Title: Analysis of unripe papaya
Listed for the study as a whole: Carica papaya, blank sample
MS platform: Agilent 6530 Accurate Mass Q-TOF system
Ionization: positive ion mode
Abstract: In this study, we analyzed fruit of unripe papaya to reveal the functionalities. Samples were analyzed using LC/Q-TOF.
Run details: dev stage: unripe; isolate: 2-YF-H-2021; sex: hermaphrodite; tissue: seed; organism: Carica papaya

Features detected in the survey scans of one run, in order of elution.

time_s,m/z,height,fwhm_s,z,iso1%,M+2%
2501,118.085,3.1e3,46,-,-,-
2501,124.085,1.2e3,17,-,-,-
2504,112.086,1.9e3,28,-,-,-
2504,238.178,1.4e3,3,-,-,-
2507,230.245,1.2e3,12,-,-,-
2508,270.167,1.2e3,7,-,-,-
2509,238.177,1.2e3,2,-,-,-
2514,279.155,1.2e3,5,-,-,-
2515,141.112,3.0e3,20,-,-,-
2515,476.352,1.3e3,12,-,-,-
2515,182.188,1.2e3,8,-,-,-
2516,475.349,3.1e3,35,-,-,-
2516,230.243,1.4e3,6,-,-,-
2517,172.096,1.7e3,19,-,-,-
2518,230.246,1.5e3,5,-,-,-
2518,238.180,1.6e3,9,-,-,-
2518,270.168,1.5e3,13,-,-,-
2520,391.281,2.3e3,15,-,-,-
2522,238.179,1.6e3,12,-,-,-
2526,59.056,1.2e3,2,-,-,-
2526,117.089,1.3e3,3,-,-,-
2527,130.157,1.2e3,8,-,-,-
2527,230.245,1.2e3,10,-,-,-
2529,270.168,1.3e3,7,-,-,-
2531,130.049,1.4e3,28,-,-,-
2533,238.177,1.2e3,5,-,-,-
2535,172.095,2.2e3,26,-,-,-
2535,157.082,1.3e3,23,-,-,-
2535,270.168,1.3e3,18,-,-,-
2537,114.090,1.5e3,24,-,-,-
2546,107.069,1.3e3,10,-,-,-
2548,228.195,1.3e3,5,-,-,-
2549,172.096,1.3e3,3,-,-,-
2551,144.980,1.6e3,28,-,-,-
2551,153.031,1.5e3,4,-,-,-
2553,171.149,1.3e3,2,-,-,-
2554,337.965,1.2e3,3,-,-,-
2554,184.961,1.6e3,3,-,-,-
2555,172.095,1.4e3,21,-,-,-
2557,128.023,3.2e3,25,-,-,-
2558,241.001,3.2e3,17,-,-,-
2558,169.050,2.1e3,6,-,-,-
2558,267.011,1.5e3,14,-,-,-
2559,337.965,2.3e3,12,-,-,-
2559,170.048,1.5e3,12,-,-,-
2559,282.028,2.0e3,14,-,-,-
2560,298.939,1.2e3,15,-,-,-
2561,128.071,1.2e3,2,-,-,-
2561,242.002,1.3e3,8,-,-,-
2561,226.986,1.3e3,11,-,-,-
2561,338.966,1.2e3,14,-,-,-
2561,68.982,1.9e3,12,-,-,-
2561,297.940,1.2e3,8,-,-,-
2562,296.941,2.4e3,14,-,-,-
2562,243.000,1.4e3,13,-,-,-
2562,172.098,1.2e3,3,-,-,-
2563,183.962,2.3e3,19,-,-,-
2563,266.013,1.5e3,11,-,-,-
2563,257.940,1.4e3,3,-,-,-
2563,184.964,2.3e3,10,-,-,-
2563,129.021,2.6e3,17,-,-,-
2563,268.945,1.6e3,8,-,-,-
2564,152.035,3.5e3,26,-,-,-
2564,66.019,2.3e3,17,-,-,-
2564,185.064,1.9e3,17,-,-,-
2564,170.048,1.7e3,7,-,-,-
2564,169.051,2.3e3,13,-,-,-
2564,184.973,2.2e3,2,-,-,-
2564,257.937,1.6e3,2,-,-,-
2565,153.032,2.8e3,20,-,-,-
2565,241.995,1.2e3,4,-,-,-
2567,239.126,2.7e3,25,-,-,-
2569,312.918,2.3e3,15,1,31,32
2570,128.073,1.2e3,2,-,-,-
2571,240.996,1.6e3,3,-,-,-
2573,184.981,2.4e3,21,-,-,-
2573,256.978,1.8e3,20,-,-,-
2573,167.011,1.2e3,18,-,-,-
2575,185.063,1.8e3,13,-,-,-
2575,200.936,1.2e3,19,-,-,-
2575,240.993,1.7e3,2,-,-,-
2576,143.958,2.3e3,27,-,-,-
2577,99.968,2.1e3,24,-,-,-
2577,140.960,1.5e3,8,-,-,-
2577,199.939,1.3e3,9,-,-,-
2577,257.942,1.2e3,2,-,-,-
2578,261.107,1.3e3,16,-,-,-
2579,328.894,1.5e3,8,-,-,-
2580,199.940,1.2e3,10,-,-,-
2581,140.959,1.4e3,3,-,-,-
2581,257.937,1.3e3,3,-,-,-
2583,255.939,1.3e3,21,-,-,-
2584,261.106,1.7e3,19,-,-,-
2586,140.961,1.8e3,9,-,-,-
2588,129.020,1.3e3,10,-,-,-
2595,140.960,1.8e3,21,-,-,-
2595,184.983,1.5e3,5,-,-,-
2596,214.914,2.1e3,35,-,-,-
2597,143.957,1.5e3,11,-,-,-
2599,184.980,1.3e3,2,-,-,-
